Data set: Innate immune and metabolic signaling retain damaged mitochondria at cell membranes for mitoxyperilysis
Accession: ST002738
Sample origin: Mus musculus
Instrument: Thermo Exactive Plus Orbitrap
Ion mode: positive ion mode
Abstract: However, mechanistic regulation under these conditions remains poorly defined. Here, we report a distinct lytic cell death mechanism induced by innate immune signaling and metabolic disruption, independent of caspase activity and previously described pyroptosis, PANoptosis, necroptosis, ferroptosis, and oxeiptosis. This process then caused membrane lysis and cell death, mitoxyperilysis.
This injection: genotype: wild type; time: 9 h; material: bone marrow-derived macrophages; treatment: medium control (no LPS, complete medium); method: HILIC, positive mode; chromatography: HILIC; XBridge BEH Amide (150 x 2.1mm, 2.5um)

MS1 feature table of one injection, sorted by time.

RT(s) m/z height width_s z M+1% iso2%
1038 790.5318 1.1e6 18 1 34 -
1038 364.9798 1.1e6 11 - - -
1038 749.5298 1.1e6 18 - - -
1038 528.9864 1.1e6 11 - - -
1038 610.9881 1.1e6 11 - - -
1038 446.9829 9.3e5 13 - - -
1038 162.0248 8.9e5 11 - - -
1038 692.9903 8.4e5 11 - - -
1038 333.0634 8.0e5 9 - - -
1038 832.0358 6.8e5 18 - - -
1038 774.9927 5.6e5 13 - - -
1038 667.5284 5.6e5 16 - - -
1038 633.0798 5.1e5 11 - - -
1038 469.0749 5.1e5 13 - - -
1038 791.0332 5.0e5 22 2 77 -
1038 727.0025 4.1e5 9 - - -
1038 856.9955 4.1e5 11 - - -
1038 645.0003 3.5e5 9 - - -
1038 354.0080 3.2e5 27 - - -
1038 718.9758 3.1e5 25 - - -
1038 768.0030 3.0e5 11 - - -
1038 305.0686 2.9e5 11 - - -
1038 304.1006 2.5e5 9 - - -
1038 91.6220 2.4e5 20 - - -
1040 246.0319 3.5e6 18 - - -
1040 387.0716 1.3e6 13 - - -
1040 710.5176 7.6e5 9 1 29 -
1040 885.5172 7.5e5 16 2 68 -
1040 638.5118 6.2e5 31 2 56 -
1040 833.5219 4.8e5 11 - - -
1040 873.0357 4.7e5 25 - - -
1040 551.0786 4.2e5 13 - - -
1040 629.0179 4.1e5 16 - - -
1040 268.9509 3.7e5 18 - - -
1040 166.0836 3.7e5 9 - - -
1040 587.5155 3.5e5 11 - - -
1040 269.0428 3.2e5 70 - - -
1040 715.0823 2.7e5 11 - - -
1040 185.0878 2.6e5 18 - - -
1040 793.0229 2.5e5 9 - - -
1040 123.0027 2.4e5 13 - - -
1043 414.0152 3.6e6 13 1 14 -
1043 578.0210 3.2e6 13 1 16 -
1043 660.0237 2.8e6 11 1 17 -
1043 742.0262 2.0e6 11 - - -
1043 824.0291 1.9e6 11 1 21 -
1043 680.5072 1.7e6 13 - - -
1043 669.5179 1.6e6 13 2 49 -
1043 762.5101 1.5e6 11 - - -
1043 803.5121 1.3e6 13 - - -
1043 628.5159 1.2e6 11 - - -
1043 721.5090 1.2e6 9 2 47 -
1043 844.5142 1.1e6 16 - - -
1043 474.0366 9.7e5 13 - - -
1043 370.0513 8.3e5 16 - - -
1043 751.5186 7.6e5 11 2 51 -
1043 168.0993 5.4e5 11 - - -
1043 750.0318 4.0e5 18 - - -
1043 365.0719 2.6e5 27 - - -
1045 790.0404 3.0e6 11 - - -
1045 173.0296 2.0e6 9 - - -
1045 245.0626 1.9e6 22 - - -
1045 357.0610 1.7e6 11 - - -
1045 337.0349 1.7e6 9 - - -
1045 816.5289 1.3e6 9 1 20 -
1045 488.1343 1.1e6 11 - - -
1045 603.0700 1.1e6 9 - - -
1045 775.5265 9.7e5 11 - - -
1045 857.5295 7.0e5 13 1 46 -
1045 734.5261 6.8e5 13 - - -
1045 792.5206 6.2e5 13 - - -
1045 422.1049 6.0e5 11 - - -
1045 817.0291 6.0e5 16 - - -
1045 439.0642 6.0e5 9 - - -
1045 898.5310 5.9e5 13 2 59 -
1045 583.0438 5.0e5 9 - - -
1045 639.5063 4.9e5 13 - - -
1045 685.0712 4.3e5 11 - - -
1045 322.1864 3.8e5 13 - - -
1045 275.0585 3.6e5 11 - - -
1045 253.9736 3.5e5 34 - - -
1045 592.1185 3.4e5 7 - - -
1045 146.1174 3.1e5 11 - - -
1045 711.0201 3.0e5 18 2 75 -
1045 250.1020 2.7e5 7 - - -
1047 216.0215 3.8e6 11 - - -
1047 872.0427 2.0e6 11 - - -
1047 313.0350 1.5e6 9 - - -
1047 327.0506 1.3e6 9 - - -
1047 521.0677 9.2e5 11 - - -
1047 491.0567 8.2e5 9 - - -
1047 573.0595 7.9e5 11 - - -
1047 90.0549 5.7e5 9 - - -
1047 238.9661 5.5e5 14 - - -
1047 693.5245 5.0e5 11 - - -
1047 349.0472 4.2e5 13 - - -
1047 805.0506 4.1e5 11 - - -
1047 395.0379 3.4e5 9 - - -
1047 220.1053 3.2e5 9 - - -
1047 554.9713 3.1e5 43 - - -
1047 305.0834 3.0e5 18 - - -
1047 887.0517 2.6e5 9 - - -
1049 74.0963 2.6e6 38 - - -
1049 202.0060 2.0e6 14 - - -
1049 89.0596 1.8e6 16 - - -
1049 343.0455 9.8e5 11 - - -
1049 559.0435 7.7e5 9 - - -
1049 507.0521 4.2e5 13 - - -
1049 185.0492 3.7e5 27 - - -
1049 671.0576 3.2e5 11 - - -
1049 873.5369 2.8e5 22 - - -
1049 790.4919 2.7e5 9 - - -
1049 402.9719 2.6e5 11 - - -
1052 858.0272 3.8e6 14 1 25 -
1052 809.5209 2.4e6 11 - - -
1052 891.5231 1.7e6 11 - - -
1052 850.5214 1.6e6 11 - - -
1052 768.5186 1.4e6 14 2 59 -
1052 727.5180 9.7e5 14 2 62 -
1052 299.0193 9.4e5 9 - - -
1052 686.5162 9.3e5 9 - - -
1052 810.0227 7.2e5 14 - - -
1052 851.0228 7.1e5 11 - - -
1052 892.0248 5.8e5 9 - - -
1052 545.0284 5.2e5 9 - - -
1052 589.0545 4.8e5 9 - - -
1052 735.0246 4.6e5 16 - - -
1052 104.9638 4.3e5 56 - - -
1052 309.2028 3.1e5 18 - - -
1052 687.0180 3.0e5 9 - - -
1052 320.9689 2.5e5 13 - - -
1054 312.0397 1.5e6 9 - - -
1054 148.0343 1.3e6 9 - - -
1054 885.0206 1.2e6 34 - - -
1054 524.9623 1.1e6 18 - - -
1054 558.0483 9.0e5 9 - - -
1054 476.0458 8.3e5 9 - - -
1054 167.1541 5.9e5 27 - - -
1054 394.0427 4.8e5 9 - - -
1054 543.9815 4.5e5 29 - - -
1054 230.0372 4.2e5 9 - - -
1054 263.0733 3.3e5 7 - - -
1056 284.9714 6.6e5 13 - - -
1056 530.9810 3.7e5 7 - - -
1058 661.0206 5.5e5 11 - - -
1058 784.0244 4.2e5 13 - - -
1058 795.0094 3.3e5 23 - - -
1058 464.1604 2.9e5 11 - - -
1061 724.0286 3.7e6 9 - - -
1061 784.0490 2.9e6 9 - - -
1061 806.0312 2.6e6 9 - - -
1061 308.0902 2.1e6 9 - - -
1061 565.0529 1.9e6 9 - - -
1061 701.5196 1.9e6 9 - - -
1061 472.9911 1.9e6 13 - - -
1061 888.0340 1.7e6 9 - - -
1061 742.5216 1.7e6 9 2 46 -
1061 647.0557 1.7e6 9 - - -
1061 660.5190 1.6e6 9 - - -
1061 692.5163 1.5e6 11 - - -
1061 619.5170 1.4e6 9 - - -
1061 783.5223 1.3e6 9 - - -
1061 866.0510 1.1e6 9 - - -
1061 576.9761 1.0e6 13 - - -
1061 824.5247 1.0e6 9 2 73 -
1061 658.9784 9.7e5 13 - - -
1061 729.0587 9.2e5 9 - - -
1061 554.9938 6.9e5 11 - - -
1061 857.0200 6.7e5 27 - - -
1061 865.5245 6.6e5 9 - - -
1061 797.0280 6.6e5 7 - - -
1061 693.0182 5.7e5 13 - - -
1061 709.9960 5.4e5 13 - - -
1061 636.9960 4.7e5 9 - - -
1061 898.0240 4.6e5 11 - - -
1061 791.9983 4.3e5 13 - - -
1061 586.9926 3.7e5 13 - - -
1063 369.0059 2.9e6 13 - - -
1063 390.9880 2.5e6 13 - - -
1063 815.5209 2.4e6 11 1 20 -
1063 774.5191 2.3e6 11 2 47 -
1063 733.5184 1.8e6 11 - - -
1063 856.5214 1.8e6 11 - - -
1063 651.5157 1.5e6 9 - - -
1063 816.0224 1.1e6 11 - - -
1063 897.5233 1.1e6 13 - - -
1063 494.9732 1.1e6 11 - - -
1063 347.0241 8.2e5 13 - - -
1063 360.0742 8.0e5 9 - - -
1063 734.0200 7.4e5 9 - - -
1063 610.5139 7.1e5 9 - - -
1063 740.9808 7.0e5 11 - - -
1063 627.9932 6.4e5 11 - - -
1063 210.0168 5.7e5 11 - - -
1063 822.9836 5.4e5 9 - - -
1063 750.9962 5.1e5 11 - - -
1063 810.5350 3.9e5 13 - - -
1063 652.0176 3.7e5 9 - - -
1065 198.9740 3.0e6 11 - - -
1065 384.0760 1.9e6 11 - - -
